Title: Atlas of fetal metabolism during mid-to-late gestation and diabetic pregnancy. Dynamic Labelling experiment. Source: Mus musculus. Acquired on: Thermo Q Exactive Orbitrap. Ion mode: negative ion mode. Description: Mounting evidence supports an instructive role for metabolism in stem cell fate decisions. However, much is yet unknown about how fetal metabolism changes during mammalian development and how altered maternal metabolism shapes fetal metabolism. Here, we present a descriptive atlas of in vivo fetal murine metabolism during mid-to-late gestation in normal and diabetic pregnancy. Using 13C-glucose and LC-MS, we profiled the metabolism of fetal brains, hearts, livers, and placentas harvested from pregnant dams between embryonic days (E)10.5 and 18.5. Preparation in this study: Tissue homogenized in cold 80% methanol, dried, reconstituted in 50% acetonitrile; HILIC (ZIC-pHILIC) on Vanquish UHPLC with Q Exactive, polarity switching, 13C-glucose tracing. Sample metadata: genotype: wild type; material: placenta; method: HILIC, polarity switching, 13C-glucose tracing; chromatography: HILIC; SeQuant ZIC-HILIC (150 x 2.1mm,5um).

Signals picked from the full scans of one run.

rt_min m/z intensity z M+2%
9.49 991.4858 2.5e4 - -
9.49 826.0713 2.5e4 - -
9.49 256.9255 2.0e4 - -
9.49 370.8707 1.8e4 - -
9.49 793.1567 1.8e4 - -
9.49 825.9044 1.6e4 3 -
9.49 196.9274 1.5e4 - -
9.49 178.9325 1.4e4 - -
9.49 258.9023 1.2e4 - -
9.49 162.0473 9.2e3 - -
9.55 228.9305 1.6e5 - -
9.55 309.5052 1.5e5 - -
9.55 162.9590 1.2e5 - -
9.55 274.1398 1.0e5 - -
9.55 204.9118 6.9e4 - -
9.55 232.9233 6.6e4 - -
9.55 294.9023 4.6e4 - -
9.55 334.8947 4.5e4 - -
9.55 620.0173 4.4e4 - -
9.55 173.9559 3.1e4 - -
9.55 310.8763 2.9e4 - -
9.55 302.1456 2.9e4 - -
9.55 310.0069 2.7e4 - -
9.55 155.9453 2.4e4 - -
9.55 764.0465 2.4e4 - -
9.55 174.9531 2.1e4 - -
9.55 150.9608 2.1e4 - -
9.55 991.2865 2.1e4 - -
9.55 991.8874 1.9e4 - -
9.55 400.8663 1.9e4 - -
9.55 377.9812 1.9e4 - -
9.55 312.9128 1.9e4 - -
9.55 350.8684 1.8e4 - -
9.55 199.0598 1.4e4 - -
9.55 268.9233 1.3e4 - -
9.55 347.9861 1.1e4 - -
9.61 228.9481 5.4e4 - -
9.61 423.9910 5.3e4 - -
9.61 338.0649 4.8e4 - -
9.61 277.9234 2.5e4 - -
9.61 767.2427 2.3e4 - -
9.61 220.9349 1.5e4 - -
9.66 206.9661 1.2e5 - -
9.66 209.9748 4.3e4 - -
9.66 322.0431 4.2e4 - -
9.66 337.0427 3.7e4 - -
9.66 229.0452 2.7e4 - -
9.66 543.1565 2.4e4 - -
9.72 210.9708 2.0e5 - -
9.72 236.0221 1.2e5 - -
9.72 270.9379 1.0e5 - -
9.72 313.0026 8.4e4 - -
9.72 204.9976 8.4e4 - -
9.72 287.9523 7.6e4 - -
9.72 105.0177 6.7e4 - -
9.72 366.9249 5.8e4 - -
9.72 138.9859 5.7e4 - -
9.72 216.9173 5.4e4 - -
9.72 208.9355 4.9e4 - -
9.72 262.9617 4.4e4 - -
9.72 289.9480 3.8e4 - -
9.72 340.9383 3.6e4 - -
9.72 166.9735 3.4e4 - -
9.72 390.9796 3.2e4 - -
9.72 269.9416 2.8e4 - -
9.72 348.9150 2.8e4 - -
9.72 240.8790 2.7e4 - -
9.72 868.2902 2.0e4 - -
9.72 138.0657 1.0e4 - -
9.77 285.0716 2.1e5 1 -
9.77 288.9581 1.8e5 - -
9.77 351.0552 1.1e5 - -
9.77 366.9349 9.3e4 - -
9.77 829.0603 7.2e4 - -
9.77 851.0434 7.0e4 - -
9.77 665.0649 6.2e4 - -
9.77 229.9505 4.9e4 - -
9.77 478.0851 4.2e4 - -
9.77 294.0344 4.0e4 - -
9.77 116.9813 3.2e4 - -
9.77 211.9951 2.6e4 - -
9.77 747.0655 2.4e4 - -
9.77 244.9511 2.3e4 - -
9.77 126.0544 1.3e4 - -
9.77 139.0496 1.1e4 - -
9.83 677.0872 2.0e5 1 -
9.83 306.0748 1.9e5 1 -
9.83 138.9690 1.2e5 - -
9.83 667.0616 1.1e5 1 67
9.83 649.0972 1.0e5 1 -
9.83 246.0606 9.7e4 - -
9.83 775.0566 9.6e4 1 -
9.83 275.0872 9.6e4 - -
9.83 296.0622 9.4e4 - -
9.83 96.9551 6.6e4 - -
9.83 254.0770 5.7e4 - -
9.83 671.0788 5.6e4 - -
9.83 332.0291 5.5e4 - -
9.83 140.0701 5.5e4 - -
9.83 152.7866 5.4e4 - -
